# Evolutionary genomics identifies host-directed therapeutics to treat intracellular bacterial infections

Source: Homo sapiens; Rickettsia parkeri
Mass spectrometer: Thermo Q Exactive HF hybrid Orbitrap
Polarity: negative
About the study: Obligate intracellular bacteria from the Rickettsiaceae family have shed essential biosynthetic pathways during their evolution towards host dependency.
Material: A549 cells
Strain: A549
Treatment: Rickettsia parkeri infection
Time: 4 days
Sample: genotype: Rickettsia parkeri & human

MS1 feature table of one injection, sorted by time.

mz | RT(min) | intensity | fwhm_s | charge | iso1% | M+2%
203.0186 | 4.89 | 2.4e5 | 14 | - | - | -
167.0462 | 4.89 | 2.3e5 | 5 | - | - | -
332.9583 | 4.91 | 1.2e5 | 13 | - | - | -
126.9049 | 4.91 | 1.2e6 | 7 | - | - | -
298.8071 | 4.91 | 2.1e5 | 64 | - | - | -
389.0614 | 4.91 | 1.9e5 | 14 | - | - | -
243.1343 | 4.91 | 1.3e5 | 7 | - | - | -
282.0394 | 4.92 | 2.9e5 | 14 | - | - | -
421.0677 | 4.92 | 1.1e5 | 14 | - | - | -
281.0433 | 4.92 | 1.1e5 | 2 | - | - | -
243.0768 | 4.92 | 1.0e5 | 12 | - | - | -
171.0077 | 4.93 | 1.9e5 | 14 | - | - | -
245.0666 | 4.93 | 1.5e5 | 14 | - | - | -
242.9949 | 4.93 | 1.3e5 | 3 | - | - | -
341.0391 | 4.93 | 1.2e5 | 12 | - | - | -
110.0246 | 4.94 | 2.3e5 | 10 | - | - | -
136.0282 | 4.95 | 3.0e5 | 13 | - | - | -
173.9260 | 4.95 | 1.4e5 | 35 | - | - | -
132.0487 | 4.95 | 1.0e5 | 6 | - | - | -
280.0424 | 4.96 | 8.4e5 | 14 | - | - | -
92.0254 | 4.96 | 2.6e5 | 12 | - | - | -
91.0200 | 4.96 | 2.5e5 | 9 | - | - | -
181.0366 | 4.96 | 2.3e5 | 12 | - | - | -
379.1008 | 4.96 | 2.3e5 | 7 | - | - | -
234.9559 | 4.96 | 2.3e5 | 14 | - | - | -
371.0708 | 4.96 | 1.3e5 | 14 | - | - | -
180.0157 | 4.96 | 2.1e5 | 7 | - | - | -
311.0497 | 4.96 | 2.0e5 | 14 | - | - | -
424.0856 | 4.96 | 1.5e5 | 5 | - | - | -
72.2674 | 4.96 | 1.2e5 | 13 | - | - | -
311.9958 | 4.97 | 1.6e5 | 9 | - | - | -
308.0627 | 4.98 | 9.6e4 | 13 | - | - | -
135.0008 | 4.99 | 2.5e5 | 3 | - | - | -
60.7659 | 4.99 | 1.2e5 | 13 | - | - | -
339.0644 | 4.99 | 4.7e5 | 14 | - | - | -
111.0197 | 4.99 | 4.3e5 | 9 | - | - | -
110.0246 | 4.99 | 1.9e5 | 5 | - | - | -
412.0199 | 4.99 | 1.8e5 | 14 | 1 | 36 | -
102.9568 | 4.99 | 1.1e5 | 44 | - | - | -
126.9049 | 5.00 | 1.2e6 | 7 | - | - | -
747.5667 | 5.00 | 1.1e6 | 7 | 1 | 47 | 13
329.0852 | 5.00 | 1.1e6 | 14 | 1 | 10 | -
266.0894 | 5.00 | 6.1e5 | 13 | 1 | 11 | -
380.0824 | 5.00 | 5.3e5 | 5 | 1 | 13 | -
366.0141 | 5.00 | 2.5e5 | 14 | 1 | 21 | -
356.1211 | 5.00 | 2.4e5 | 14 | - | - | -
483.2730 | 5.00 | 2.1e5 | 10 | - | - | -
78.0241 | 5.00 | 1.8e5 | 12 | - | - | -
745.5510 | 5.00 | 1.5e5 | 7 | 1 | 56 | -
78.0256 | 5.00 | 1.4e5 | 13 | - | - | -
362.0917 | 5.00 | 1.2e5 | 7 | - | - | -
328.0788 | 5.00 | 1.2e5 | 12 | - | - | -
135.0614 | 5.02 | 1.2e5 | 4 | - | - | -
126.9049 | 5.07 | 1.1e6 | 4 | - | - | -
354.1056 | 5.07 | 6.4e5 | 6 | 1 | 14 | -
94.9950 | 5.07 | 4.8e5 | 58 | - | - | -
719.5354 | 5.08 | 1.5e5 | 8 | 1 | 46 | -
91.0191 | 5.09 | 2.2e5 | 2 | - | - | -
61.9882 | 5.10 | 1.1e6 | 12 | - | - | -
257.8192 | 5.10 | 2.3e5 | 4 | - | - | -
255.8222 | 5.10 | 1.9e5 | 4 | - | - | -
197.8078 | 5.10 | 1.7e5 | 4 | - | - | -
195.8107 | 5.10 | 1.4e5 | 4 | - | - | -
158.8466 | 5.10 | 1.2e5 | 4 | - | - | -
187.8609 | 5.11 | 7.7e5 | 4 | - | - | -
164.8360 | 5.11 | 6.1e5 | 4 | - | - | -
189.8580 | 5.11 | 4.6e5 | 4 | - | - | -
126.8808 | 5.11 | 1.0e5 | 4 | - | - | -
212.8814 | 5.12 | 3.0e5 | 5 | - | - | -
214.8786 | 5.12 | 2.4e5 | 4 | - | - | -
172.8677 | 5.12 | 1.3e5 | 6 | - | - | -
144.9673 | 5.12 | 9.6e4 | 6 | - | - | -
229.0483 | 5.13 | 3.9e5 | 6 | 1 | 8 | 37
232.9389 | 5.13 | 3.7e5 | 20 | - | - | -
222.9102 | 5.13 | 1.8e5 | 6 | - | - | -
126.9049 | 5.17 | 1.1e6 | 5 | - | - | -
162.0230 | 5.17 | 1.3e5 | 10 | - | - | -
524.3359 | 5.19 | 3.6e5 | 6 | - | - | -
154.9961 | 5.19 | 3.1e5 | 13 | 1 | 5 | -
294.0283 | 5.19 | 1.5e5 | 5 | - | - | -
236.1139 | 5.19 | 7.2e5 | 6 | 1 | 10 | -
184.0745 | 5.19 | 3.2e5 | 5 | 1 | 7 | 35
253.1041 | 5.19 | 1.4e5 | 7 | - | - | -
241.1194 | 5.19 | 1.3e5 | 6 | - | - | -
336.0390 | 5.19 | 1.1e5 | 6 | - | - | -
281.0878 | 5.20 | 3.8e5 | 8 | - | - | -
90.9879 | 5.20 | 2.2e5 | 5 | - | - | -
278.1245 | 5.20 | 4.4e5 | 7 | - | - | -
226.0851 | 5.21 | 1.8e5 | 7 | - | - | -
566.3467 | 5.21 | 1.2e6 | 6 | 1 | 31 | 7
525.3395 | 5.21 | 9.7e4 | 6 | - | - | -
747.5667 | 5.24 | 6.6e5 | 5 | 1 | 41 | 13
86.9934 | 5.24 | 1.8e5 | 3 | - | - | -
87.0233 | 5.25 | 2.1e5 | 4 | - | - | -
464.3147 | 5.26 | 2.3e5 | 6 | 1 | 25 | -
197.0067 | 5.26 | 2.0e5 | 15 | - | - | -
61.9882 | 5.28 | 8.0e5 | 2 | - | - | -
274.9497 | 5.30 | 1.7e5 | 9 | - | - | -
538.3153 | 5.30 | 1.1e6 | 5 | 1 | 27 | -
126.9049 | 5.30 | 9.4e5 | 3 | - | - | -
214.8784 | 5.30 | 2.5e5 | 10 | - | - | -
462.2992 | 5.30 | 1.9e5 | 6 | - | - | -
227.9367 | 5.30 | 1.4e5 | 9 | - | - | -
264.9208 | 5.30 | 1.3e5 | 8 | - | - | -
248.0800 | 5.31 | 6.9e5 | 10 | - | - | -
568.3625 | 5.31 | 6.9e5 | 5 | 1 | 30 | -
497.1675 | 5.31 | 4.0e5 | 9 | 1 | 28 | 10
212.8814 | 5.32 | 3.9e5 | 9 | - | - | -
274.1119 | 5.32 | 1.4e5 | 8 | - | - | -
509.2885 | 5.32 | 9.6e4 | 4 | - | - | -
573.3906 | 5.32 | 1.1e6 | 5 | - | - | -
88.0121 | 5.32 | 3.9e5 | 16 | - | - | -
126.9049 | 5.34 | 9.3e5 | 3 | - | - | -
574.3941 | 5.34 | 3.3e5 | 4 | - | - | -
500.2786 | 5.34 | 2.7e5 | 6 | - | - | -
248.5817 | 5.34 | 2.0e5 | 9 | - | - | -
119.0349 | 5.36 | 1.3e5 | 10 | - | - | -
564.3310 | 5.36 | 1.1e5 | 14 | 1 | 30 | -
512.2995 | 5.36 | 2.3e5 | 4 | 1 | 27 | -
61.9882 | 5.38 | 1.0e6 | 6 | - | - | -
582.3415 | 5.38 | 1.4e5 | 4 | 1 | 36 | -
554.3829 | 5.38 | 1.1e5 | 5 | 1 | 34 | -
530.3024 | 5.39 | 1.9e5 | 4 | 1 | 26 | 35
241.0722 | 5.39 | 1.6e5 | 8 | 2 | 28 | -
277.0499 | 5.39 | 1.4e5 | 8 | - | - | -
277.1404 | 5.39 | 1.3e5 | 3 | - | - | -
552.3674 | 5.40 | 2.6e5 | 5 | 1 | 29 | -
542.3372 | 5.40 | 1.8e5 | 5 | 1 | 22 | -
483.1518 | 5.40 | 9.8e4 | 9 | - | - | -
329.9621 | 5.42 | 1.4e5 | 8 | - | - | -
126.9049 | 5.44 | 8.9e5 | 4 | - | - | -
303.0268 | 5.44 | 3.3e5 | 7 | - | - | -
313.8988 | 5.44 | 1.9e5 | 8 | - | - | -
190.0322 | 5.44 | 1.1e5 | 7 | - | - | -
432.9946 | 5.44 | 9.7e4 | 8 | - | - | -
61.9882 | 5.45 | 1.1e6 | 6 | - | - | -
225.0106 | 5.45 | 7.9e5 | 9 | 1 | 8 | 36
252.0296 | 5.45 | 4.3e5 | 8 | 1 | 9 | -
288.9587 | 5.45 | 4.3e5 | 10 | - | - | -
134.0471 | 5.45 | 2.6e5 | 41 | - | - | -
450.2629 | 5.45 | 2.4e5 | 6 | - | - | -
257.0213 | 5.45 | 2.4e5 | 10 | - | - | -
111.0563 | 5.45 | 2.1e5 | 9 | - | - | -
401.0570 | 5.45 | 1.4e5 | 6 | - | - | -
287.0107 | 5.45 | 1.1e5 | 9 | - | - | -
516.3229 | 5.45 | 1.1e5 | 3 | - | - | -
143.0461 | 5.45 | 3.8e5 | 9 | - | - | -
314.9068 | 5.45 | 2.9e5 | 8 | 1 | 8 | 59
246.9926 | 5.45 | 1.5e5 | 8 | - | - | -
315.8957 | 5.45 | 1.4e5 | 8 | - | - | -
568.3627 | 5.46 | 2.2e5 | 3 | - | - | -
189.0830 | 5.47 | 2.1e5 | 6 | - | - | -
481.3133 | 5.47 | 1.4e5 | 7 | - | - | -
512.2995 | 5.47 | 3.2e5 | 5 | 1 | 30 | -
278.9299 | 5.47 | 2.0e5 | 10 | - | - | -
188.9833 | 5.47 | 1.2e5 | 2 | - | - | -
573.3905 | 5.48 | 2.4e5 | 4 | 1 | 32 | -
91.0198 | 5.48 | 2.4e5 | 8 | - | - | -
90.9882 | 5.50 | 2.2e5 | 5 | - | - | -
61.9882 | 5.50 | 1.1e6 | 5 | - | - | -
478.2940 | 5.50 | 3.1e5 | 8 | 1 | 31 | -
483.2730 | 5.50 | 1.3e5 | 2 | 1 | 26 | -
126.9049 | 5.51 | 8.6e5 | 4 | - | - | -
480.3098 | 5.51 | 5.6e5 | 7 | - | - | -
96.9696 | 5.51 | 3.8e5 | 36 | - | - | -
485.3380 | 5.51 | 1.9e5 | 6 | 1 | 24 | -
100.9336 | 5.51 | 1.1e5 | 37 | - | - | -
255.8221 | 5.51 | 3.2e5 | 17 | - | - | -
197.8078 | 5.51 | 3.1e5 | 12 | - | - | -
195.8108 | 5.51 | 2.5e5 | 12 | - | - | -
199.8050 | 5.51 | 1.6e5 | 13 | - | - | -
126.8808 | 5.52 | 1.1e5 | 7 | - | - | -
540.3310 | 5.53 | 7.6e5 | 3 | 1 | 31 | 6
341.0673 | 5.53 | 1.3e5 | 4 | - | - | -
126.8808 | 5.54 | 1.3e5 | 2 | - | - | -
164.8360 | 5.56 | 1.1e6 | 16 | 1 | 3 | 11
257.8192 | 5.56 | 3.4e5 | 17 | - | - | -
140.9860 | 5.56 | 2.1e5 | 19 | - | - | -
187.8610 | 5.56 | 1.2e6 | 12 | 1 | 3 | -
248.0800 | 5.57 | 4.2e5 | 4 | 2 | 25 | -
464.3148 | 5.57 | 1.7e5 | 4 | 1 | 26 | -
526.3516 | 5.58 | 3.3e5 | 4 | 1 | 29 | -
497.1675 | 5.58 | 2.9e5 | 5 | 1 | 31 | -
311.1402 | 5.58 | 1.3e5 | 4 | - | - | -
191.8550 | 5.58 | 1.1e5 | 12 | - | - | -
141.8679 | 5.58 | 1.1e5 | 11 | - | - | -
136.9097 | 5.58 | 1.1e5 | 19 | - | - | -
61.9882 | 5.59 | 1.2e6 | 3 | - | - | -
126.9049 | 5.59 | 8.4e5 | 15 | - | - | -
452.2785 | 5.59 | 3.5e5 | 6 | 1 | 26 | -
180.8996 | 5.59 | 2.8e5 | 14 | - | - | -
170.8707 | 5.59 | 2.6e5 | 12 | - | - | -
126.8808 | 5.59 | 1.4e5 | 3 | - | - | -
182.8965 | 5.59 | 9.9e4 | 13 | - | - | -
189.8580 | 5.60 | 6.9e5 | 14 | - | - | -
158.8466 | 5.60 | 2.3e5 | 16 | - | - | -
140.9860 | 5.60 | 2.1e5 | 3 | - | - | -
96.9696 | 5.60 | 3.8e5 | 15 | - | - | -
240.9108 | 5.60 | 1.3e5 | 19 | - | - | -
259.8162 | 5.60 | 1.1e5 | 17 | - | - | -
